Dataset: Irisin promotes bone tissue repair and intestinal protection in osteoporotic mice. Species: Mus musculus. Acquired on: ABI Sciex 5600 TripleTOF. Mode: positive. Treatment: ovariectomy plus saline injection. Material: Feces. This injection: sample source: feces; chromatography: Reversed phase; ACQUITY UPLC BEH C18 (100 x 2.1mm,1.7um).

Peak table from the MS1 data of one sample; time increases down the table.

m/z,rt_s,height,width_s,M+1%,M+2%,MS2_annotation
217.1187,71,1.6e7,3,10,-,
157.1338,71,1.4e7,3,-,-,
235.1194,71,1.3e7,3,-,-,
144.1021,71,1.2e7,3,-,-,
140.0344,71,3.1e7,3,6,-,C6H6NO3+
264.1448,71,3.0e7,4,11,-,C11H22NO6+
126.0552,71,1.3e7,7,-,-,
197.1288,71,9.5e6,5,-,-,
200.1034,71,9.2e6,4,-,-,
153.0410,72,1.6e8,3,5,-,
130.0501,72,2.4e7,3,5,-,
236.1134,72,1.6e7,5,10,-,
214.1191,72,1.0e7,4,-,-,
225.1238,73,1.2e7,5,-,-,
344.1346,73,2.9e7,7,14,-,
184.0609,73,2.2e7,5,7,-,
136.0760,75,6.4e7,5,8,-,C8H10NO+
123.0444,75,2.2e7,5,7,-,
119.0495,75,1.1e7,5,-,-,C8H7O+
182.0816,75,5.3e8,5,10,-,C9H12NO3+
165.0550,75,8.5e7,5,9,-,
233.1501,75,1.2e7,5,9,-,
147.0443,75,1.1e7,5,7,-,C9H7O2+
115.0506,75,1.1e7,7,-,-,
174.1240,77,1.2e8,12,7,-,C7H16N3O2+
79.0220,78,1.4e8,3,-,-,
133.1055,78,3.5e7,3,-,-,
189.1238,78,1.2e7,7,9,-,C8H17N2O3+
86.0970,79,2.0e8,5,-,-,
268.1047,79,2.8e7,5,10,-,C10H14N5O4+
86.0971,80,3.1e8,4,-,-,
240.0871,83,2.3e7,7,12,-,C11H14NO5+
81.0706,83,3.5e7,67,7,-,
284.0994,83,1.1e7,6,11,-,C10H14N5O5+
252.1096,84,4.9e7,5,10,-,
145.0498,85,9.3e6,9,8,-,
86.0970,86,3.6e8,7,0,-,
294.1552,86,1.6e8,14,12,2,
276.1448,86,4.3e7,12,12,2,
190.1079,86,1.1e7,18,-,-,C8H16NO4+
132.1022,87,1.3e9,12,7,-,
87.1004,87,1.9e7,14,3,-,
86.0971,89,3.1e8,5,-,-,
236.1862,89,1.5e7,7,10,-,
99.0809,91,1.0e8,15,-,-,C6H11O+
127.0506,91,5.8e7,6,5,-,Thymine; C5H6N2O2 [M+H]+
152.0571,91,4.0e7,5,5,-,
153.0661,91,1.4e7,7,8,-,
268.1047,91,1.2e7,6,10,-,C10H14N5O4+
137.0462,95,9.2e7,5,5,-,
229.1190,95,1.4e7,7,10,-,C10H17N2O4+
99.0810,98,9.5e7,7,-,-,C6H11O+
264.1450,98,3.4e7,14,11,-,C11H22NO6+
307.1231,98,1.2e7,5,14,4,C14H19N4O2S+
246.1343,98,1.1e7,13,11,-,C11H20NO5+
90.5264,98,1.3e7,140,-,-,
98.5125,98,1.2e7,176,-,-,
153.0411,100,1.0e7,6,5,-,
204.1237,102,1.2e7,20,9,-,C9H18NO4+
183.0519,102,1.1e7,5,6,-,
160.0761,103,1.0e7,6,9,-,
99.0810,104,8.3e7,23,-,-,C6H11O+
215.1398,107,2.8e7,10,10,-,Valylproline; C10H18N2O3 [M+H]+
217.1555,107,2.6e7,5,10,-,C10H21N2O3+
188.1288,107,1.2e7,6,9,-,
101.0603,108,1.4e7,6,5,-,
100.1127,109,1.2e7,7,7,-,
115.0395,110,6.2e7,5,5,-,
166.0867,111,1.7e8,2,-,-,
120.0811,111,5.2e7,2,-,-,C8H10N+
167.0569,111,1.9e7,4,6,-,
88.1128,111,1.4e7,5,6,-,
127.0506,111,2.0e7,5,5,-,Thymine; C5H6N2O2 [M+H]+
310.1290,113,1.3e7,6,16,-,
328.1400,114,7.3e7,7,16,2,
278.1605,114,1.5e7,9,7,7,C12H24NO6+
244.1185,114,1.1e7,5,10,-,C11H18NO5+
166.0865,115,1.1e9,5,10,-,
120.0811,115,4.0e8,5,8,-,C8H10N+
103.0548,115,2.7e7,5,8,-,
131.0494,115,9.8e6,5,9,-,
100.0762,117,6.9e7,5,5,-,
203.1396,117,1.5e7,11,9,-,
169.0975,119,2.3e7,6,7,-,C8H13N2O2+
233.1502,119,2.1e7,6,12,-,
279.1348,119,1.7e7,5,14,-,tyrosyl-proline; C14H18N2O4 [M+H]+
219.1344,119,1.1e7,10,-,-,C9H19N2O4+
154.0502,119,3.2e7,6,7,-,C7H8NO3+
298.1293,119,1.1e7,7,13,-,C14H20NO6+
220.1185,120,1.4e8,5,9,1,pantothenic acid; C9H17NO5 [M+H]+
302.1971,124,4.9e7,5,15,1,
189.1239,124,3.1e7,9,9,-,
243.1837,125,2.9e7,5,27,-,
308.1978,125,1.6e7,6,16,-,
232.1552,127,3.9e7,6,11,-,C11H22NO4+
229.1555,130,9.0e7,9,12,1,
231.1712,131,2.7e7,7,11,-,C11H23N2O3+
326.0388,133,1.5e7,4,10,9,
223.1084,133,9.8e6,5,11,-,C11H15N2O3+
205.0977,135,1.4e8,5,12,-,Tryptophan; C11H12N2O2 [M+H]+
